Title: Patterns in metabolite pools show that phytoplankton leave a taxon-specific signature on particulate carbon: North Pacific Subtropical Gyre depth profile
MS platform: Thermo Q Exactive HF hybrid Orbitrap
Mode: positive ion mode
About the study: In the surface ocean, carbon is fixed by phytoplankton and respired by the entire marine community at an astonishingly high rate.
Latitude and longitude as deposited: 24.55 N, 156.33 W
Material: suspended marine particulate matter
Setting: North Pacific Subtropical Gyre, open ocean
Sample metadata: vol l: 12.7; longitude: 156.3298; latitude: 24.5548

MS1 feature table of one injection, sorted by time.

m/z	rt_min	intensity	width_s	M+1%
109.029	1.25	2.7e5	1	-
115.039	1.25	2.7e5	3	-
126.055	1.25	2.6e5	2	-
110.060	1.25	2.4e5	1	-
175.097	1.25	2.2e5	1	-
96.045	1.25	2.1e5	1	-
114.055	1.25	1.8e5	160	-
124.040	1.25	1.8e5	1	-
143.070	1.25	1.6e5	2	-
180.159	1.25	1.6e5	1	-
128.071	1.25	1.5e5	3	-
157.086	1.25	1.4e5	28	-
153.091	1.25	1.3e5	157	-
97.040	1.25	9.8e4	162	-
125.060	1.25	9.6e4	24	-
142.086	1.25	9.6e4	2	-
171.102	1.25	9.1e4	26	-
97.029	1.25	8.4e4	5	-
144.066	1.25	8.2e4	9	-
139.087	1.25	5.8e4	10	-
173.081	1.25	5.6e4	11	-
197.117	1.25	5.0e4	3	-
93.070	1.25	4.2e4	3	-
201.147	1.25	5.3e4	2	-
296.606	1.26	2.5e5	3	20
268.176	1.26	1.2e5	3	-
283.263	1.26	6.0e4	149	-
223.118	1.26	1.2e5	4	-
205.107	1.26	4.2e4	2	-
110.522	1.28	1.2e5	2	-
173.030	1.28	4.8e4	4	-
195.102	1.28	4.4e4	3	-
92.071	1.28	4.2e4	11	-
167.093	1.28	3.9e4	2	-
298.186	1.28	7.1e4	3	-
99.513	1.28	5.0e4	10	-
275.110	1.29	2.9e5	3	-
199.094	1.29	5.0e4	6	-
253.128	1.29	4.8e4	2	-
161.117	1.30	2.3e5	3	-
174.149	1.30	1.2e5	2	-
214.064	1.30	6.9e4	14	-
213.077	1.30	5.1e4	13	-
230.065	1.30	4.5e4	6	-
399.347	1.30	4.4e4	4	-
143.107	1.31	6.8e5	2	-
256.176	1.31	4.1e5	2	-
113.024	1.31	3.2e5	1	-
124.034	1.31	3.1e5	1	-
111.044	1.31	2.9e5	1	-
183.099	1.31	2.7e5	3	-
125.096	1.31	2.4e5	5	-
216.096	1.31	1.9e5	6	-
305.121	1.31	1.6e5	5	-
155.107	1.31	1.6e5	13	-
107.086	1.31	1.5e5	6	-
277.105	1.31	8.1e4	2	-
229.092	1.31	5.6e4	2	-
171.063	1.31	5.2e4	4	-
124.051	1.31	5.1e4	168	-
241.216	1.31	4.5e4	9	-
215.897	1.31	4.3e4	2	-
211.062	1.31	3.9e4	4	-
287.110	1.31	4.7e4	2	-
131.118	1.31	4.2e4	5	-
364.118	1.31	4.0e4	3	-
152.057	1.32	6.7e5	3	-
268.104	1.32	3.9e5	2	-
290.086	1.32	1.2e5	2	-
141.127	1.32	5.0e4	4	-
141.984	1.32	4.3e4	2	-
195.138	1.32	4.2e4	6	-
201.110	1.32	1.6e5	5	-
311.124	1.32	1.0e5	4	-
211.024	1.32	5.7e4	3	-
331.024	1.32	4.7e4	2	-
245.936	1.32	4.4e4	7	-
160.072	1.32	4.2e4	5	-
231.120	1.33	9.1e4	4	-
201.147	1.33	8.2e4	2	-
320.025	1.33	6.4e4	3	-
151.112	1.33	4.1e4	11	-
315.046	1.33	1.0e5	3	-
232.154	1.33	9.7e4	5	-
110.522	1.34	1.4e5	4	-
193.013	1.34	2.3e5	3	-
321.152	1.34	6.4e4	3	-
198.862	1.34	3.9e4	3	-
216.096	1.35	1.7e5	4	-
135.081	1.35	4.2e4	16	-
243.098	1.36	5.6e4	2	-
127.050	1.36	5.0e5	3	-
289.126	1.36	1.3e5	4	-
174.064	1.36	1.2e5	2	-
182.053	1.36	6.8e4	2	-
265.080	1.36	5.3e4	2	-
237.124	1.36	4.9e4	3	-
126.006	1.36	4.5e4	3	-
112.967	1.37	3.9e4	8	-
147.053	1.37	7.9e4	3	-
178.073	1.37	7.1e4	4	-
288.142	1.38	3.4e5	2	14
266.160	1.38	1.9e5	2	-
131.118	1.38	4.2e4	10	-
208.133	1.38	9.0e4	4	-
216.095	1.39	1.8e5	8	-
110.522	1.39	1.5e5	1	-
214.115	1.39	6.8e4	6	-
214.901	1.39	6.5e4	9	-
189.959	1.39	5.1e4	28	-
100.059	1.39	4.6e4	15	-
120.085	1.39	4.2e4	15	-
364.118	1.39	4.1e4	5	-
129.988	1.39	3.9e4	4	-
151.097	1.39	6.4e5	1	-
123.056	1.39	4.1e5	3	-
125.071	1.39	3.9e5	153	-
143.082	1.39	3.4e5	144	-
111.044	1.39	2.9e5	1	-
161.117	1.39	2.9e5	1	-
113.024	1.39	2.9e5	1	-
175.097	1.39	1.8e5	2	-
127.076	1.39	1.7e5	95	-
240.181	1.39	9.5e4	2	-
133.086	1.39	7.6e4	3	-
183.989	1.39	7.3e4	6	-
162.008	1.39	6.7e4	4	-
136.076	1.39	5.1e4	3	-
182.093	1.39	4.9e4	14	-
256.821	1.39	4.7e4	6	-
143.101	1.40	4.5e4	11	-
294.000	1.40	4.5e4	4	-
260.001	1.40	4.4e4	11	-
206.140	1.40	4.0e4	3	-
183.099	1.42	2.2e5	4	-
266.101	1.42	5.2e4	4	-
123.055	1.43	3.6e5	3	-
129.055	1.43	9.4e4	3	-
129.979	1.43	4.1e4	10	-
111.541	1.43	4.5e4	2	-
150.027	1.43	4.2e4	1	-
190.119	1.43	4.0e4	2	-
311.124	1.44	5.1e4	2	-
299.258	1.44	4.7e4	5	-
183.988	1.45	7.1e4	2	-
110.522	1.45	1.6e5	3	-
230.060	1.46	5.3e4	2	-
246.037	1.46	1.0e5	2	-
170.081	1.46	6.1e4	5	-
125.108	1.46	4.5e4	3	-
213.078	1.46	4.0e4	2	-
110.522	1.47	1.4e5	3	-
183.988	1.47	7.2e4	2	-
213.283	1.47	4.8e4	4	-
253.118	1.48	9.9e4	6	-
92.071	1.48	5.5e4	9	-
123.055	1.49	5.5e5	3	-
113.024	1.49	4.2e5	2	-
141.047	1.49	2.6e5	2	-
109.029	1.49	1.7e5	2	-
124.039	1.49	1.5e5	2	-
129.055	1.49	1.1e5	2	-
279.159	1.49	9.5e4	185	-
256.821	1.49	8.7e4	3	-
229.155	1.49	8.4e4	8	-
144.066	1.49	5.8e4	5	-
153.066	1.49	5.4e4	7	-
165.091	1.49	4.7e4	4	-
158.081	1.49	4.1e4	2	-
93.070	1.49	4.0e4	3	-
173.117	1.49	4.0e4	3	-
231.120	1.50	5.9e5	2	11
209.139	1.50	3.3e5	2	-
216.096	1.50	1.7e5	11	-
171.101	1.50	5.6e4	1	-
254.196	1.50	1.8e5	3	-
167.107	1.50	1.3e5	57	-
286.128	1.50	1.0e5	6	-
183.988	1.50	8.0e4	2	-
226.165	1.50	7.6e4	2	-
213.149	1.50	5.2e4	3	-
109.065	1.50	5.0e4	147	-
195.138	1.50	4.3e4	9	-
209.154	1.50	4.3e4	16	-
136.076	1.50	3.9e4	5	-
135.081	1.51	4.7e4	56	-
124.041	1.51	6.5e5	4	-
181.127	1.51	1.5e5	2	-
223.108	1.52	9.1e4	5	-
171.101	1.52	4.7e4	1	-
180.136	1.52	4.6e4	2	-
187.119	1.52	4.1e4	2	-
283.087	1.53	7.3e4	2	-
211.062	1.53	3.9e4	5	-
173.030	1.53	4.3e4	12	-
123.055	1.54	2.4e5	3	-
216.096	1.54	1.8e5	11	-
201.110	1.54	8.6e4	3	-
196.083	1.54	4.9e5	2	-
212.078	1.54	5.3e4	1	-
